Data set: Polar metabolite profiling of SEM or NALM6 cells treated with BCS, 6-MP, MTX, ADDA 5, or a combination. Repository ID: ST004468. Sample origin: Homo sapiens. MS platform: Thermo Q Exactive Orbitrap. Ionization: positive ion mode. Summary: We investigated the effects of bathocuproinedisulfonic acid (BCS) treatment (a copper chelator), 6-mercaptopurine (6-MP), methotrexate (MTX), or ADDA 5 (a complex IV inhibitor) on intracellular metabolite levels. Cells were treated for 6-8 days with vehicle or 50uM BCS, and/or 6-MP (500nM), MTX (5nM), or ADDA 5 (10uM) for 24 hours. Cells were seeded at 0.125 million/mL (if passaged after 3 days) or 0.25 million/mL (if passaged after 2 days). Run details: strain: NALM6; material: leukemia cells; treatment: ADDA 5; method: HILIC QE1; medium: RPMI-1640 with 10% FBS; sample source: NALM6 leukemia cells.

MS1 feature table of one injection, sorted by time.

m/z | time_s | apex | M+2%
123.937 | 43 | 6.3e4 | -
155.106 | 43 | 5.7e4 | -
436.341 | 43 | 5.6e4 | -
738.548 | 44 | 2.0e5 | -
764.572 | 44 | 1.9e5 | -
386.162 | 44 | 1.8e5 | -
761.586 | 44 | 1.3e5 | -
682.485 | 44 | 8.7e4 | -
425.287 | 44 | 6.9e4 | -
331.339 | 44 | 6.5e4 | -
445.382 | 44 | 6.3e4 | -
133.060 | 44 | 6.1e4 | -
162.066 | 44 | 5.7e4 | -
420.116 | 44 | 5.0e4 | -
206.066 | 44 | 4.7e4 | -
353.324 | 44 | 4.4e4 | -
197.001 | 44 | 4.3e4 | -
124.094 | 46 | 4.9e5 | -
124.098 | 46 | 1.3e5 | -
193.143 | 46 | 6.1e4 | -
165.982 | 46 | 4.1e4 | -
91.724 | 46 | 3.9e4 | -
73.040 | 46 | 3.6e4 | -
132.102 | 47 | 8.4e4 | -
152.107 | 47 | 6.0e4 | -
158.165 | 47 | 5.4e4 | -
177.127 | 47 | 5.2e4 | -
244.154 | 47 | 5.0e4 | -
219.174 | 47 | 4.5e4 | -
280.100 | 49 | 7.5e4 | -
152.070 | 49 | 6.8e4 | -
124.050 | 50 | 4.3e5 | -
91.050 | 50 | 1.2e5 | -
150.055 | 50 | 8.8e4 | -
168.065 | 50 | 7.5e4 | -
170.096 | 50 | 6.5e4 | -
130.159 | 50 | 6.1e4 | -
329.004 | 50 | 5.7e4 | -
254.084 | 50 | 5.3e4 | -
440.943 | 50 | 4.8e4 | -
74.098 | 52 | 1.3e5 | -
278.247 | 52 | 9.2e4 | -
533.292 | 53 | 3.5e5 | -
158.096 | 53 | 2.5e5 | -
100.112 | 53 | 2.4e5 | -
427.166 | 53 | 1.0e5 | -
74.098 | 53 | 9.5e4 | -
549.230 | 53 | 8.3e4 | -
243.056 | 53 | 6.7e4 | -
332.330 | 53 | 6.7e4 | -
202.143 | 53 | 5.9e4 | -
665.460 | 53 | 5.6e4 | -
117.070 | 53 | 5.2e4 | -
327.007 | 53 | 5.0e4 | -
468.240 | 53 | 4.9e4 | -
448.232 | 53 | 4.9e4 | -
111.066 | 55 | 6.3e5 | -
149.082 | 55 | 3.8e5 | -
216.195 | 55 | 5.1e4 | -
98.047 | 56 | 1.0e5 | -
133.079 | 56 | 8.8e4 | -
126.055 | 56 | 8.0e4 | -
165.077 | 56 | 7.8e4 | -
445.977 | 56 | 7.3e4 | -
169.060 | 56 | 6.2e4 | -
130.086 | 56 | 5.0e4 | -
92.034 | 56 | 4.8e4 | -
175.122 | 58 | 3.9e4 | -
111.091 | 59 | 6.4e5 | -
99.068 | 59 | 2.1e5 | -
96.055 | 59 | 8.4e4 | -
141.089 | 59 | 7.8e4 | -
118.122 | 59 | 6.9e4 | -
451.258 | 59 | 5.2e4 | -
96.044 | 61 | 6.2e4 | -
205.060 | 61 | 5.4e4 | -
154.086 | 61 | 5.0e4 | -
177.127 | 61 | 4.1e4 | -
101.066 | 62 | 8.5e4 | -
139.098 | 62 | 5.4e4 | -
462.209 | 62 | 5.0e4 | -
108.044 | 62 | 3.9e4 | -
167.045 | 65 | 9.4e4 | -
82.048 | 65 | 7.0e4 | -
156.029 | 65 | 6.4e4 | -
169.097 | 65 | 5.6e4 | -
72.068 | 67 | 6.2e5 | -
124.731 | 69 | 8.5e4 | -
123.447 | 69 | 8.1e4 | -
80.049 | 70 | 6.0e4 | -
168.068 | 70 | 5.1e4 | -
445.382 | 72 | 1.1e5 | -
160.096 | 72 | 9.0e4 | -
156.101 | 72 | 7.9e4 | -
123.100 | 72 | 7.2e4 | -
161.070 | 72 | 5.9e4 | -
160.901 | 74 | 1.4e5 | -
234.917 | 74 | 1.1e5 | -
239.148 | 75 | 1.9e5 | -
521.196 | 75 | 1.7e5 | -
329.112 | 75 | 1.2e5 | -
130.159 | 75 | 1.1e5 | -
595.243 | 75 | 9.5e4 | -
436.341 | 75 | 8.5e4 | -
270.242 | 75 | 8.1e4 | -
166.050 | 75 | 7.2e4 | -
357.171 | 75 | 6.9e4 | -
399.346 | 75 | 6.0e4 | -
425.286 | 75 | 5.6e4 | -
161.107 | 75 | 5.4e4 | -
346.331 | 75 | 5.1e4 | -
124.098 | 77 | 1.8e5 | -
124.101 | 77 | 1.4e5 | -
368.167 | 77 | 1.3e5 | -
436.222 | 77 | 1.2e5 | -
503.229 | 77 | 9.4e4 | -
193.143 | 77 | 8.2e4 | -
302.244 | 77 | 7.4e4 | -
127.086 | 77 | 7.2e4 | -
123.091 | 77 | 7.0e4 | -
154.122 | 77 | 6.5e4 | -
244.154 | 77 | 6.1e4 | -
117.070 | 77 | 5.2e4 | -
329.153 | 77 | 4.8e4 | -
518.274 | 77 | 4.6e4 | -
163.097 | 78 | 3.4e5 | -
107.060 | 78 | 1.6e5 | -
300.216 | 78 | 7.9e4 | -
372.237 | 78 | 7.0e4 | -
762.593 | 78 | 6.2e4 | -
121.028 | 78 | 5.7e4 | -
145.133 | 78 | 4.5e4 | -
266.172 | 80 | 7.9e4 | -
200.128 | 80 | 7.8e4 | -
100.039 | 80 | 7.1e4 | -
282.142 | 80 | 6.9e4 | -
116.081 | 80 | 6.7e4 | -
144.102 | 80 | 5.9e4 | -
445.977 | 80 | 5.4e4 | -
243.056 | 80 | 4.9e4 | -
289.247 | 80 | 4.9e4 | -
150.018 | 80 | 4.8e4 | -
158.165 | 80 | 4.7e4 | -
117.066 | 82 | 2.1e5 | -
156.138 | 82 | 1.3e5 | -
237.169 | 82 | 5.5e4 | -
295.118 | 82 | 5.3e4 | -
88.021 | 82 | 4.8e4 | -
148.086 | 82 | 4.7e4 | -
129.065 | 83 | 6.4e4 | -
146.056 | 83 | 4.9e4 | -
519.259 | 85 | 1.4e5 | -
244.088 | 85 | 1.2e5 | -
327.007 | 85 | 7.3e4 | -
353.324 | 85 | 7.0e4 | -
289.247 | 85 | 7.0e4 | -
202.143 | 85 | 6.8e4 | -
79.021 | 85 | 6.5e4 | -
254.084 | 85 | 6.4e4 | -
165.029 | 85 | 5.6e4 | -
295.211 | 85 | 5.3e4 | -
143.045 | 85 | 4.9e4 | -
264.159 | 85 | 4.4e4 | -
396.198 | 87 | 3.9e5 | -
506.256 | 87 | 3.5e5 | -
203.061 | 87 | 3.5e5 | -
126.093 | 87 | 2.5e5 | -
548.228 | 87 | 2.2e5 | -
282.132 | 87 | 2.0e5 | -
448.362 | 87 | 2.0e5 | -
159.157 | 87 | 1.9e5 | -
370.167 | 87 | 1.8e5 | -
255.100 | 87 | 1.7e5 | -
179.081 | 87 | 1.6e5 | -
452.246 | 87 | 1.4e5 | -
132.102 | 87 | 1.3e5 | -
178.159 | 87 | 1.2e5 | -
252.105 | 87 | 9.6e4 | -
512.284 | 87 | 8.0e4 | -
245.072 | 87 | 6.8e4 | -
336.141 | 87 | 6.8e4 | -
329.004 | 87 | 6.8e4 | -
124.061 | 87 | 6.5e4 | -
144.138 | 87 | 6.5e4 | -
363.160 | 87 | 5.1e4 | -
168.011 | 87 | 4.6e4 | -
234.148 | 88 | 2.1e5 | -
182.190 | 88 | 1.0e5 | -
216.195 | 88 | 8.2e4 | -
165.065 | 88 | 7.8e4 | -
256.226 | 88 | 6.8e4 | -
299.073 | 90 | 1.2e5 | -
142.086 | 90 | 8.0e4 | -
250.891 | 90 | 7.0e4 | -
391.166 | 90 | 4.3e4 | -
144.927 | 92 | 5.0e5 | -
73.076 | 92 | 1.5e5 | -
89.071 | 92 | 1.0e5 | -
144.076 | 92 | 9.3e4 | -
158.092 | 92 | 8.5e4 | -
124.111 | 92 | 8.3e4 | -
323.015 | 92 | 7.3e4 | -
170.081 | 92 | 6.1e4 | -
138.091 | 93 | 1.4e5 | -
128.107 | 93 | 1.2e5 | -
126.055 | 93 | 8.5e4 | -
368.424 | 93 | 8.3e4 | -
186.148 | 93 | 7.8e4 | -
91.724 | 93 | 5.9e4 | -
214.143 | 93 | 5.6e4 | -
518.256 | 95 | 5.2e5 | -
438.220 | 95 | 4.2e5 | -
435.219 | 95 | 3.8e5 | -
195.122 | 95 | 3.7e5 | -
251.185 | 95 | 2.6e5 | -
386.162 | 95 | 2.0e5 | -
210.196 | 95 | 1.4e5 | -
250.177 | 95 | 1.4e5 | -
397.202 | 95 | 1.3e5 | -
305.141 | 95 | 1.2e5 | -
549.231 | 95 | 9.6e4 | -
152.047 | 95 | 7.4e4 | -
152.082 | 95 | 7.2e4 | -
564.223 | 95 | 6.9e4 | -
399.394 | 95 | 6.4e4 | -
485.218 | 95 | 6.2e4 | -
179.027 | 95 | 6.1e4 | -
206.066 | 95 | 5.9e4 | -
288.114 | 95 | 4.7e4 | -
168.945 | 95 | 4.5e4 | -
137.042 | 95 | 4.0e4 | -
461.358 | 96 | 2.3e5 | -
184.180 | 96 | 1.5e5 | -
192.138 | 96 | 9.1e4 | -
372.237 | 96 | 7.6e4 | -
145.133 | 96 | 5.9e4 | -
399.346 | 96 | 5.6e4 | -
220.119 | 96 | 5.3e4 | -
188.128 | 96 | 5.1e4 | -
259.088 | 98 | 1.4e5 | -
164.143 | 98 | 1.1e5 | -
124.102 | 98 | 1.0e5 | -
314.196 | 98 | 8.8e4 | -
242.211 | 98 | 7.9e4 | -
191.164 | 98 | 6.7e4 | -
150.102 | 98 | 6.6e4 | -
354.987 | 98 | 6.3e4 | -
152.070 | 98 | 5.5e4 | -
449.336 | 98 | 5.3e4 | -
318.190 | 98 | 5.3e4 | -
444.379 | 100 | 3.0e5 | -
124.051 | 100 | 2.3e5 | -
234.076 | 100 | 1.4e5 | -
151.096 | 100 | 1.0e5 | -
343.147 | 100 | 1.0e5 | -
358.183 | 100 | 9.8e4 | -
270.115 | 100 | 9.1e4 | -
248.091 | 100 | 7.9e4 | -
205.085 | 100 | 6.8e4 | -
113.034 | 100 | 5.6e4 | -
168.065 | 100 | 5.4e4 | -
256.263 | 100 | 5.3e4 | -
333.334 | 100 | 5.0e4 | -
151.021 | 101 | 6.9e4 | -
126.093 | 105 | 3.0e5 | -
124.097 | 105 | 1.7e5 | -
87.055 | 105 | 1.5e5 | -
247.088 | 108 | 4.5e5 | -
537.191 | 108 | 4.0e5 | -
884.541 | 108 | 3.3e5 | -
350.156 | 108 | 2.6e5 | -
431.383 | 108 | 2.4e5 | -
271.095 | 108 | 2.2e5 | -
354.227 | 108 | 1.9e5 | -
120.065 | 108 | 1.8e5 | -
286.097 | 108 | 1.8e5 | -
428.384 | 108 | 1.8e5 | -
419.113 | 108 | 1.7e5 | -
314.341 | 108 | 1.3e5 | -
354.151 | 108 | 1.2e5 | -
577.518 | 109 | 6.0e5 | -
909.544 | 109 | 5.6e5 | -
625.517 | 109 | 4.8e5 | -
629.548 | 109 | 4.6e5 | -
876.557 | 109 | 4.2e5 | -
605.549 | 109 | 4.1e5 | -
943.418 | 109 | 4.0e5 | -
930.424 | 109 | 4.0e5 | -
885.545 | 109 | 3.8e5 | -
378.169 | 109 | 3.5e5 | -
522.251 | 109 | 2.3e5 | -
128.070 | 109 | 2.3e5 | -
267.083 | 109 | 2.1e5 | -
238.089 | 109 | 2.0e5 | -
865.577 | 109 | 1.7e5 | -
313.273 | 109 | 1.6e5 | -
885.365 | 111 | 5.4e5 | -
682.361 | 111 | 5.1e5 | -
776.553 | 111 | 4.6e5 | -
760.511 | 111 | 4.5e5 | -
901.343 | 111 | 3.7e5 | -
780.587 | 111 | 3.6e5 | -
603.533 | 111 | 3.4e5 | -
852.557 | 111 | 3.3e5 | -
878.569 | 111 | 3.3e5 | -
786.526 | 111 | 3.2e5 | -
637.304 | 111 | 3.1e5 | -
502.243 | 111 | 3.0e5 | -
90.065 | 111 | 2.9e5 | -
691.312 | 111 | 2.4e5 | -
575.502 | 111 | 2.2e5 | -
740.556 | 111 | 2.2e5 | -
280.100 | 111 | 1.6e5 | -
84.619 | 113 | 6.6e5 | -
818.603 | 113 | 6.5e5 | -
692.556 | 113 | 6.4e5 | -
804.552 | 113 | 6.0e5 | -
742.573 | 113 | 5.6e5 | -
860.611 | 113 | 5.5e5 | -
449.148 | 113 | 5.3e5 | -
798.597 | 113 | 5.3e5 | -
468.974 | 113 | 5.1e5 | -
672.270 | 113 | 5.1e5 | -
84.283 | 113 | 4.9e5 | -
89.842 | 113 | 4.8e5 | -
86.951 | 113 | 4.8e5 | -
538.518 | 113 | 4.6e5 | -
778.572 | 113 | 4.6e5 | -
87.511 | 113 | 4.5e5 | -
800.613 | 113 | 4.5e5 | -
742.535 | 113 | 4.4e5 | -
822.634 | 113 | 4.3e5 | -
81.506 | 113 | 4.2e5 | -
518.368 | 113 | 4.2e5 | -
90.066 | 113 | 4.2e5 | -
716.522 | 113 | 4.1e5 | -
811.666 | 113 | 4.1e5 | -
818.637 | 113 | 3.8e5 | -
690.541 | 113 | 3.6e5 | -
89.840 | 113 | 3.5e5 | -
676.301 | 113 | 3.5e5 | -
86.950 | 113 | 3.3e5 | -
87.509 | 113 | 3.1e5 | -
81.504 | 113 | 3.1e5 | -
87.175 | 113 | 2.9e5 | -
84.396 | 113 | 2.9e5 | -
728.520 | 113 | 2.8e5 | -
862.625 | 113 | 2.7e5 | -
283.078 | 113 | 2.7e5 | -
778.536 | 113 | 2.6e5 | -
844.651 | 113 | 2.6e5 | -
362.157 | 113 | 2.6e5 | -
81.618 | 113 | 2.5e5 | -
438.971 | 113 | 2.5e5 | -
822.597 | 113 | 2.4e5 | -
90.177 | 113 | 2.2e5 | -
84.395 | 113 | 2.2e5 | -
89.953 | 113 | 2.2e5 | -
82.955 | 113 | 2.1e5 | -
87.063 | 113 | 2.1e5 | -
85.394 | 113 | 2.0e5 | -
79.841 | 113 | 1.7e5 | -
690.505 | 113 | 1.7e5 | -
87.061 | 113 | 1.7e5 | -
738.505 | 113 | 1.7e5 | -
692.521 | 113 | 1.5e5 | -
85.393 | 113 | 1.4e5 | -
720.551 | 114 | 6.2e5 | -
453.368 | 114 | 4.8e5 | -
502.040 | 114 | 4.3e5 | -
872.992 | 114 | 4.0e5 | -
342.190 | 114 | 4.0e5 | -
892.976 | 114 | 3.2e5 | -
494.938 | 114 | 3.1e5 | -
478.964 | 114 | 2.4e5 | -
501.114 | 114 | 2.3e5 | -
785.650 | 114 | 2.3e5 | -
650.437 | 114 | 2.1e5 | -
392.253 | 116 | 6.1e5 | -
237.111 | 116 | 3.9e5 | -
408.007 | 116 | 3.6e5 | -
295.190 | 116 | 3.3e5 | -
267.195 | 116 | 2.4e5 | -
549.976 | 116 | 2.4e5 | -
136.112 | 116 | 2.0e5 | -
680.521 | 116 | 1.8e5 | -
470.068 | 117 | 6.4e5 | -
209.117 | 117 | 5.3e5 | -
76.039 | 117 | 4.7e5 | -
269.210 | 119 | 3.3e5 | -
221.117 | 119 | 2.8e5 | -
124.093 | 121 | 4.3e5 | -
124.123 | 121 | 4.0e5 | -
299.161 | 121 | 2.6e5 | -
293.174 | 121 | 2.2e5 | -
336.325 | 122 | 5.8e5 | -
258.206 | 122 | 5.2e5 | -
387.192 | 122 | 5.0e5 | -
254.211 | 122 | 4.9e5 | -
530.287 | 122 | 4.2e5 | -
